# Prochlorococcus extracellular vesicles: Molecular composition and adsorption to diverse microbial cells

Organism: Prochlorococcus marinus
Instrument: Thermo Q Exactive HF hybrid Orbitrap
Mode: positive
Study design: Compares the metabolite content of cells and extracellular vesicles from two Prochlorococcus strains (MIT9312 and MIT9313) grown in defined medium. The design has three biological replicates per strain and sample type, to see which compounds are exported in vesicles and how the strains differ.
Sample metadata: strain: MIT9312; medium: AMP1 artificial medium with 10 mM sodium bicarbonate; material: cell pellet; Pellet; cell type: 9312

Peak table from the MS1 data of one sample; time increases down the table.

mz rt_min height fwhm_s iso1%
164.082 0.17 1.2e5 74 -
180.124 0.17 7.9e4 9 -
409.141 0.17 7.7e4 10 -
207.124 0.17 7.6e4 68 -
192.945 0.17 5.9e4 91 -
88.087 0.17 5.9e4 18 -
367.094 0.19 3.3e5 25 -
127.050 0.19 1.8e5 150 -
136.994 0.19 8.4e4 14 -
242.967 0.19 7.8e4 5 -
150.077 0.19 6.4e4 38 -
114.066 0.21 5.0e5 150 -
119.082 0.22 4.8e5 9 -
169.072 0.22 7.3e4 77 -
155.154 0.22 5.8e4 23 -
256.059 0.24 5.8e4 89 -
168.088 0.30 6.3e4 94 -
108.081 0.32 2.2e5 47 -
91.051 0.32 7.5e4 70 -
405.200 0.33 1.4e5 94 -
122.097 0.33 1.3e5 74 -
154.072 0.33 6.0e4 93 -
88.113 0.35 3.1e5 95 -
116.107 0.35 2.9e5 67 -
270.279 0.35 9.8e4 148 -
192.088 0.35 6.1e4 95 -
136.112 0.38 7.1e4 63 -
212.033 0.45 8.7e4 93 -
130.065 0.51 1.0e5 69 -
294.952 0.56 7.4e4 91 -
145.985 0.64 6.3e4 92 -
355.934 0.65 2.4e5 53 -
143.154 0.65 1.7e5 74 -
335.978 0.65 1.3e5 93 -
141.051 0.78 1.0e5 147 -
251.173 0.86 6.2e4 88 -
106.065 0.86 6.1e4 76 -
158.096 0.88 2.1e5 69 -
144.081 0.88 9.9e4 64 -
231.116 0.88 8.6e4 16 -
179.064 0.88 6.3e4 92 -
318.112 0.88 6.2e4 9 -
464.184 0.92 8.4e4 54 -
185.115 0.97 1.7e5 48 -
113.082 0.97 1.6e5 97 -
191.093 0.97 1.2e5 77 -
229.141 0.97 8.8e4 42 -
436.152 0.97 8.4e4 76 -
84.081 0.97 7.6e4 89 -
218.104 0.97 5.7e4 101 -
139.062 0.97 5.3e4 46 -
206.104 0.99 9.0e4 91 -
194.104 0.99 6.9e4 57 -
274.057 0.99 6.3e4 88 -
204.124 0.99 6.2e4 77 -
140.681 0.99 5.9e4 96 -
135.067 1.03 1.4e5 129 -
153.063 1.03 8.6e4 33 -
340.882 1.03 7.9e4 9 -
405.110 1.03 7.8e4 86 -
309.131 1.03 6.1e4 6 -
172.153 1.03 5.7e4 36 -
141.077 1.05 1.0e5 77 -
176.093 1.05 9.7e4 142 -
382.130 1.05 5.5e4 29 -
121.076 1.15 6.6e4 98 -
195.149 1.15 6.0e4 95 -
105.045 1.15 6.0e4 130 -
91.030 1.16 5.8e4 100 -
119.082 1.18 4.8e5 44 -
261.121 1.18 8.6e4 95 -
105.066 1.18 6.3e4 102 -
380.875 1.18 5.9e4 21 -
537.166 1.18 5.8e4 103 -
449.147 1.19 3.8e5 93 -
217.104 1.19 8.0e4 73 -
392.098 1.19 7.0e4 61 -
319.895 1.19 6.2e4 20 -
319.055 1.27 2.1e5 91 -
452.147 1.27 1.3e5 86 -
377.004 1.27 7.7e4 91 -
381.110 1.29 2.5e5 95 -
165.062 1.29 9.7e4 83 -
140.068 1.29 9.1e4 93 -
156.042 1.29 6.7e4 5 -
273.167 1.29 6.3e4 88 -
532.203 1.29 5.6e4 79 -
131.126 1.29 5.6e4 45 -
209.201 1.29 5.5e4 45 -
445.165 1.30 1.1e5 86 -
404.032 1.30 8.7e4 87 -
223.192 1.30 7.0e4 123 -
184.920 1.30 6.7e4 36 -
530.144 1.35 7.5e4 74 -
531.201 1.45 3.2e5 90 -
265.189 1.45 1.4e5 93 -
275.091 1.45 1.0e5 86 -
160.902 1.45 7.8e4 97 -
173.078 1.45 7.7e4 24 -
473.148 1.45 6.3e4 16 -
